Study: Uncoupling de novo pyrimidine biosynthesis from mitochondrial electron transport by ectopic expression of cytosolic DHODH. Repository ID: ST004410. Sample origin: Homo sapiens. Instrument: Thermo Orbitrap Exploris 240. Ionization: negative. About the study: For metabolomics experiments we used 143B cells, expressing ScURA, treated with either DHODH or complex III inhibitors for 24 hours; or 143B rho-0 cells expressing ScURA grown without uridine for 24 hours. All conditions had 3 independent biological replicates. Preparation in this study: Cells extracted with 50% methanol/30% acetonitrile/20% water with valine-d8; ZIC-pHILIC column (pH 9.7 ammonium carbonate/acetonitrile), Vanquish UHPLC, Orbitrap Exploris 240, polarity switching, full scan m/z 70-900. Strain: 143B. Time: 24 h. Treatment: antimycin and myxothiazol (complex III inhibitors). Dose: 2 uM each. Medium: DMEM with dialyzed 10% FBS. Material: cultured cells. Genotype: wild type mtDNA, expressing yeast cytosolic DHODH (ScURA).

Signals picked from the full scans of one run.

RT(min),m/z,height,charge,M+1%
6.41,232.094,2.0e5,-,-
6.41,178.054,2.0e5,-,-
6.41,209.934,1.9e5,-,-
6.41,217.037,1.8e5,-,-
6.41,172.958,1.6e5,-,-
6.41,693.335,1.5e5,-,-
6.42,196.065,4.4e5,-,-
6.42,102.056,1.3e5,-,-
6.42,144.030,1.0e5,-,-
6.42,132.868,7.7e4,-,-
6.44,175.072,1.8e5,-,-
6.44,180.069,1.1e5,-,-
6.46,271.228,1.6e5,-,-
6.46,143.108,9.2e4,-,-
6.46,312.908,6.9e4,-,-
6.47,256.232,5.8e4,-,-
6.49,783.671,1.3e5,-,-
6.49,623.996,1.2e5,-,-
6.50,346.890,1.1e5,-,-
6.52,268.801,8.3e4,-,-
6.52,114.020,8.3e4,-,-
6.52,89.043,6.8e4,-,-
6.52,251.202,5.3e4,-,-
6.53,60.999,2.3e5,-,-
6.53,784.336,1.7e5,-,-
6.53,61.005,1.2e5,-,-
6.55,198.954,9.5e4,-,-
6.55,63.808,7.9e4,-,-
6.56,162.041,1.5e5,-,-
6.56,329.483,7.6e4,-,-
6.56,158.082,6.5e4,-,-
6.58,164.840,3.8e5,-,-
6.58,659.997,8.2e4,-,-
6.60,838.006,2.4e5,-,-
6.60,840.003,1.7e5,-,-
6.60,288.877,1.1e5,-,-
6.60,835.343,8.0e4,-,-
6.61,498.990,2.1e5,-,-
6.61,802.005,1.7e5,-,-
6.61,287.052,1.2e5,-,-
